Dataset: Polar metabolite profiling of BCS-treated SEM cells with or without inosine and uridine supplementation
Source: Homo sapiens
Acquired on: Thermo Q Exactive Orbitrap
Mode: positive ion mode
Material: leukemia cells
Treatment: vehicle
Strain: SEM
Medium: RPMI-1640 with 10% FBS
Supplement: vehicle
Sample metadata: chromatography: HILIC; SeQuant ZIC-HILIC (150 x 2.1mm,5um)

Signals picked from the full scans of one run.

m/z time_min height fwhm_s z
380.336 5.89 9.4e4 36 -
173.132 5.89 8.5e4 10 -
331.209 5.89 8.1e4 27 -
240.152 5.89 7.9e4 15 -
368.424 5.89 7.5e4 16 -
492.985 5.89 7.3e4 9 -
163.133 5.89 6.9e4 17 -
72.050 5.89 6.8e4 10 -
219.174 5.89 6.6e4 6 -
126.055 5.89 5.8e4 12 -
410.072 5.91 3.1e5 6 -
132.138 5.91 2.9e5 10 -
428.083 5.91 2.8e5 7 -
173.165 5.91 2.8e5 13 -
413.983 5.91 1.9e5 18 -
468.389 5.91 1.1e5 59 -
245.076 5.91 8.1e4 29 -
267.083 5.91 6.7e4 12 -
109.076 5.91 6.7e4 8 -
188.128 5.93 9.9e4 40 -
291.252 5.93 8.5e4 16 -
171.185 5.93 6.0e4 8 -
116.066 5.95 8.7e5 13 -
116.062 5.95 2.0e5 28 -
290.240 5.95 9.9e4 46 -
90.658 5.95 8.6e4 27 -
424.363 5.95 7.6e4 29 -
404.308 5.95 7.2e4 14 -
87.623 5.95 5.7e4 18 -
768.586 5.95 4.6e4 7 -
242.222 5.97 1.8e5 16 -
501.002 5.97 1.3e5 35 -
512.043 5.97 1.2e5 20 -
432.280 5.97 1.1e5 16 -
815.464 5.97 8.5e4 25 -
350.157 5.97 7.0e4 17 -
112.076 5.97 5.5e4 13 -
128.143 5.99 3.6e5 14 -
125.090 5.99 7.7e4 12 -
459.988 5.99 7.1e4 16 -
119.085 6.01 2.0e5 15 -
122.080 6.01 1.3e5 21 -
412.389 6.01 9.8e4 68 -
461.972 6.01 7.9e4 18 -
163.148 6.01 6.4e4 9 -
121.081 6.03 6.0e5 31 -
501.389 6.03 1.8e5 57 -
466.907 6.03 1.4e5 12 -
518.369 6.03 1.3e5 18 -
514.314 6.03 1.0e5 8 -
133.079 6.03 8.6e4 37 -
477.950 6.03 8.1e4 9 -
120.044 6.03 8.0e4 10 -
702.535 6.03 7.6e4 7 -
696.949 6.03 6.7e4 9 -
111.055 6.03 6.5e4 9 -
124.039 6.03 6.3e4 12 -
326.253 6.03 5.9e4 8 -
157.097 6.05 2.3e5 40 -
818.930 6.05 2.1e5 36 -
118.123 6.05 2.1e5 12 -
778.515 6.05 1.5e5 29 1
830.906 6.05 1.4e5 16 -
159.149 6.05 1.2e5 6 -
234.077 6.05 1.1e5 13 -
163.112 6.05 9.7e4 85 -
846.902 6.05 9.1e4 14 -
166.123 6.05 8.1e4 10 -
274.274 6.05 6.1e4 15 -
450.933 6.07 8.8e5 14 1
117.068 6.07 5.2e5 29 -
157.170 6.07 4.0e5 14 -
459.974 6.07 3.8e5 27 1
544.015 6.07 2.1e5 9 -
691.995 6.07 1.2e5 38 -
112.087 6.07 9.6e4 27 -
199.144 6.07 9.6e4 125 -
72.050 6.07 6.3e4 10 -
95.060 6.07 5.9e4 5 -
116.105 6.08 4.6e5 16 -
90.547 6.08 2.8e5 45 -
116.079 6.08 2.2e5 20 -
116.057 6.08 1.6e5 15 -
837.915 6.08 1.2e5 8 1
141.139 6.08 1.1e5 9 -
237.163 6.08 8.6e4 36 -
90.659 6.08 8.4e4 10 -
393.290 6.08 7.3e4 16 -
226.159 6.08 5.1e4 7 -
116.038 6.10 4.8e5 17 -
124.024 6.10 1.7e5 16 -
174.128 6.10 1.2e5 73 -
122.088 6.10 7.3e4 14 -
116.074 6.12 8.5e5 36 -
165.051 6.12 7.4e5 16 1
116.077 6.12 2.3e5 28 -
425.287 6.12 2.1e5 81 -
440.943 6.12 1.4e5 13 -
261.130 6.12 1.3e5 47 -
206.077 6.12 1.2e5 20 -
143.154 6.14 1.8e5 15 -
170.096 6.14 1.4e5 84 -
116.103 6.16 4.8e5 16 -
329.086 6.16 1.0e5 9 -
205.118 6.16 9.9e4 8 -
273.071 6.18 4.5e5 7 -
348.994 6.18 4.4e5 7 -
217.118 6.18 3.7e5 8 -
188.092 6.18 3.3e5 9 -
187.108 6.18 3.2e5 9 -
171.076 6.18 2.8e5 9 -
342.102 6.18 2.6e5 9 -
277.055 6.18 2.5e5 10 -
191.102 6.18 2.5e5 6 -
258.108 6.18 2.3e5 8 -
433.108 6.18 2.0e5 8 -
347.058 6.18 1.6e5 9 -
559.998 6.18 1.6e5 6 -
164.092 6.18 1.5e5 15 -
201.087 6.18 1.4e5 9 -
241.034 6.18 1.4e5 6 -
144.065 6.18 1.3e5 13 -
182.048 6.20 8.2e5 7 -
303.081 6.20 8.0e5 8 1
233.065 6.20 6.9e5 12 -
157.061 6.20 5.3e5 7 -
158.045 6.20 4.3e5 7 -
259.044 6.20 3.7e5 7 -
190.107 6.20 3.7e5 9 -
194.048 6.20 3.3e5 8 -
167.081 6.20 3.2e5 9 -
176.092 6.20 3.2e5 7 -
786.163 6.20 3.2e5 7 -
244.081 6.20 2.9e5 9 -
184.060 6.20 2.7e5 15 -
462.091 6.20 2.5e5 10 -
205.082 6.20 2.5e5 7 -
347.097 6.20 2.4e5 15 -
284.133 6.20 1.9e5 7 -
189.123 6.20 1.9e5 12 -
272.076 6.20 1.9e5 10 -
201.039 6.20 1.9e5 27 -
187.071 6.20 1.9e5 7 -
357.081 6.20 1.8e5 10 -
306.081 6.20 1.7e5 12 -
249.060 6.20 1.7e5 6 -
200.055 6.20 1.7e5 6 -
170.081 6.20 1.7e5 10 -
153.041 6.20 1.6e5 5 -
345.080 6.20 1.6e5 6 -
575.129 6.20 1.5e5 5 -
162.076 6.20 1.5e5 10 -
304.150 6.20 1.5e5 10 -
258.061 6.20 1.5e5 8 -
277.102 6.20 1.5e5 6 -
352.104 6.20 1.5e5 8 -
199.071 6.20 1.4e5 6 -
114.055 6.20 1.4e5 8 -
215.055 6.20 1.3e5 8 -
229.082 6.20 1.2e5 6 -
188.055 6.20 1.2e5 7 -
246.061 6.20 1.1e5 6 -
653.103 6.20 1.1e5 5 -
311.037 6.20 1.1e5 6 -
196.060 6.20 9.9e4 7 -
113.107 6.20 8.4e4 7 -
167.107 6.20 8.2e4 7 -
219.097 6.22 4.5e5 10 -
538.004 6.22 4.2e5 7 -
278.123 6.22 4.2e5 7 -
116.076 6.22 4.1e5 32 -
203.066 6.22 4.0e5 16 -
190.071 6.22 3.3e5 8 -
480.115 6.22 2.8e5 12 -
345.165 6.22 2.7e5 7 -
270.073 6.22 2.6e5 6 -
217.034 6.22 2.5e5 7 -
230.066 6.22 2.4e5 13 -
244.093 6.22 2.1e5 6 -
391.086 6.22 1.7e5 8 -
404.118 6.22 1.5e5 8 -
452.120 6.22 1.5e5 9 -
299.037 6.22 1.5e5 6 -
260.112 6.22 1.4e5 6 -
304.066 6.22 1.4e5 8 -
154.050 6.22 1.3e5 17 -
127.050 6.22 1.3e5 8 -
230.113 6.22 1.3e5 10 -
665.464 6.22 1.3e5 116 -
248.076 6.22 9.8e4 10 -
122.081 6.22 9.8e4 24 -
424.088 6.24 6.9e5 17 -
116.067 6.24 6.2e5 10 -
121.069 6.24 4.6e5 39 -
290.075 6.24 1.2e5 13 -
150.112 6.24 1.2e5 83 -
363.091 6.24 1.1e5 7 -
153.091 6.24 1.1e5 9 -
441.102 6.26 4.6e5 12 -
103.039 6.26 2.5e5 30 -
271.062 6.26 2.1e5 30 -
324.092 6.26 1.6e5 16 -
371.315 6.26 1.6e5 10 -
81.045 6.26 1.5e5 53 -
242.066 6.26 1.4e5 28 -
213.160 6.26 1.4e5 120 -
147.080 6.26 1.3e5 71 -
354.102 6.26 1.3e5 9 -
836.611 6.26 1.2e5 9 -
752.513 6.26 1.0e5 22 -
384.152 6.28 8.4e5 16 -
164.055 6.28 5.1e5 39 -
423.092 6.28 2.1e5 14 -
440.942 6.28 1.6e5 36 -
117.077 6.28 1.4e5 12 -
578.053 6.28 1.4e5 12 -
344.133 6.28 1.3e5 9 -
288.076 6.30 2.2e5 20 -
772.619 6.30 1.4e5 13 -
577.413 6.30 1.4e5 10 -
171.029 6.30 1.3e5 16 -
216.196 6.30 1.0e5 7 -
321.128 6.32 7.8e5 18 1
113.023 6.32 3.5e5 22 -
323.108 6.32 3.4e5 20 -
424.108 6.32 1.9e5 12 -
73.028 6.32 1.9e5 21 -
462.162 6.32 1.8e5 15 -
121.065 6.32 1.4e5 13 -
400.305 6.32 1.3e5 94 -
424.363 6.32 1.1e5 16 -
147.044 6.33 8.7e5 15 -
119.049 6.33 8.1e5 15 -
156.074 6.33 7.8e5 12 -
90.091 6.33 6.0e5 21 -
209.044 6.33 4.9e5 29 1
142.096 6.33 4.3e5 16 -
836.913 6.33 4.2e5 17 1
171.075 6.33 4.1e5 14 -
129.064 6.33 3.1e5 14 -
533.131 6.33 2.9e5 17 -
681.029 6.33 2.7e5 16 -
155.034 6.33 2.5e5 16 -
515.120 6.33 2.3e5 17 -
118.065 6.33 2.3e5 22 -
129.091 6.33 2.3e5 16 -
447.054 6.33 2.0e5 34 -
450.170 6.33 2.0e5 14 -
708.487 6.33 1.7e5 162 -
359.253 6.33 1.6e5 36 -
228.058 6.33 1.5e5 21 -
137.060 6.33 1.4e5 12 -
155.045 6.33 1.1e5 12 -
130.086 6.33 1.1e5 14 -
142.086 6.33 1.0e5 12 -
186.124 6.33 8.3e4 40 -
217.082 6.35 7.0e5 21 -
173.056 6.35 6.4e5 72 -
173.081 6.35 4.8e5 16 -
149.044 6.35 4.7e5 18 -
141.018 6.35 4.5e5 20 -
555.112 6.35 4.5e5 15 1
243.050 6.35 4.4e5 31 -
183.029 6.35 3.7e5 22 -
144.096 6.35 3.1e5 15 -
309.227 6.35 2.8e5 205 -
173.044 6.35 2.5e5 21 -
85.028 6.35 2.5e5 25 -
485.070 6.35 2.4e5 14 -
91.054 6.35 2.3e5 57 -
185.044 6.35 2.2e5 29 -
245.052 6.35 1.9e5 17 -
452.135 6.35 1.9e5 14 -
326.084 6.35 1.8e5 25 -
194.113 6.35 1.6e5 15 -
710.997 6.35 1.6e5 10 -
554.116 6.35 1.5e5 14 -
152.047 6.35 1.3e5 22 -
384.295 6.35 1.2e5 9 -
797.623 6.35 1.1e5 7 -
453.173 6.37 2.4e5 13 -
262.962 6.37 2.4e5 10 -
213.123 6.37 2.4e5 40 -
380.154 6.37 2.1e5 27 -
266.084 6.37 2.0e5 21 -
71.013 6.37 1.6e5 24 -
97.028 6.37 1.4e5 15 -
221.113 6.39 7.5e5 36 -
247.093 6.39 4.1e5 13 -
410.073 6.39 3.5e5 14 -
274.103 6.39 2.6e5 15 -
201.087 6.39 2.1e5 15 -
308.133 6.39 1.7e5 21 -
215.066 6.39 1.5e5 9 -
283.175 6.39 1.4e5 63 -
277.102 6.39 1.4e5 12 -
235.100 6.39 1.3e5 23 -
225.039 6.39 1.0e5 7 -
198.089 6.41 3.0e5 14 -
394.170 6.41 2.9e5 20 -
167.034 6.41 1.8e5 60 -
500.082 6.41 1.7e5 13 -
282.083 6.41 1.4e5 15 -
389.118 6.43 8.5e5 17 -
286.061 6.43 4.4e5 24 -
87.044 6.43 2.8e5 21 -
814.461 6.43 2.3e5 35 1
339.139 6.43 2.2e5 25 -
101.023 6.43 2.0e5 20 -
125.090 6.43 1.4e5 12 -
319.063 6.45 6.9e5 29 -
455.180 6.45 3.2e5 16 -
488.358 6.45 2.5e5 219 -
328.107 6.45 2.5e5 32 -
327.007 6.45 2.4e5 119 -
331.137 6.45 2.0e5 22 -
386.168 6.45 2.0e5 30 -
198.048 6.45 1.5e5 17 -
119.081 6.45 1.5e5 37 -
179.034 6.45 1.4e5 16 -
366.053 6.45 1.4e5 25 -
506.257 6.45 1.3e5 128 -
179.064 6.45 1.3e5 101 -
448.232 6.45 1.2e5 13 -
775.602 6.45 1.1e5 17 -
438.221 6.45 1.0e5 10 -
119.034 6.47 3.4e5 20 -
160.060 6.47 1.4e5 25 -
95.060 6.47 1.3e5 20 -
350.326 6.47 1.3e5 65 -
203.062 6.47 1.1e5 14 -
246.061 6.47 9.8e4 15 -
189.087 6.49 8.5e5 22 -
138.055 6.49 1.2e5 14 -
187.180 6.49 9.1e4 20 -
236.076 6.51 3.5e5 16 -
301.031 6.51 2.9e5 23 -
325.123 6.51 2.3e5 22 -
203.055 6.51 1.9e5 24 -
704.576 6.51 1.6e5 78 -
161.092 6.51 1.5e5 20 -
772.618 6.51 1.4e5 49 -
133.105 6.51 1.4e5 29 -
314.146 6.51 1.3e5 72 -
836.613 6.51 1.2e5 17 -
433.331 6.51 1.2e5 17 -
251.046 6.51 1.1e5 13 -
492.096 6.51 8.7e4 12 -
367.049 6.53 4.9e5 28 -
246.001 6.53 4.4e5 24 -
171.076 6.53 3.3e5 16 -
129.105 6.53 1.7e5 27 -
229.082 6.53 1.2e5 8 -
385.128 6.55 3.3e5 15 -
462.361 6.55 2.6e5 97 -
150.076 6.55 1.6e5 23 -
286.249 6.55 1.3e5 31 -
548.504 6.55 1.2e5 50 -
271.043 6.55 1.1e5 9 -
84.509 6.55 1.1e5 72 -
389.031 6.55 1.1e5 13 -
329.047 6.57 8.2e5 16 -
215.053 6.57 1.7e5 5 -
725.019 6.57 1.6e5 16 -
270.118 6.57 1.6e5 48 -
139.039 6.57 1.4e5 28 -
295.085 6.57 1.3e5 15 -
488.140 6.57 1.2e5 12 -
706.536 6.57 1.2e5 46 -
838.628 6.57 1.2e5 10 -
340.348 6.57 7.9e4 7 -
144.102 6.58 2.1e5 29 -
237.169 6.58 9.9e4 25 -
235.081 6.58 8.9e4 7 -
785.586 6.58 8.3e4 8 -
247.128 6.60 6.5e5 13 -
426.124 6.60 2.4e5 32 -
116.066 6.60 2.3e5 22 -
240.107 6.60 1.5e5 9 -
130.061 6.60 1.2e5 20 -
498.167 6.60 1.2e5 13 -
173.092 6.62 8.2e5 17 -
157.050 6.62 1.3e5 10 -
345.021 6.62 1.3e5 13 -
797.622 6.62 1.2e5 49 -
259.044 6.62 1.2e5 9 -
537.192 6.62 9.1e4 9 -
130.123 6.64 7.5e5 59 -
199.060 6.64 1.4e5 29 -
371.315 6.64 1.3e5 21 -
128.107 6.64 1.2e5 43 -
359.253 6.64 1.2e5 19 -
169.086 6.64 8.1e4 5 -
227.183 6.66 3.5e5 115 -
244.129 6.66 2.4e5 16 -
385.073 6.66 1.3e5 15 -
202.082 6.66 1.3e5 12 -
244.081 6.66 1.2e5 19 -
216.196 6.66 1.0e5 24 -
281.106 6.66 1.0e5 13 -
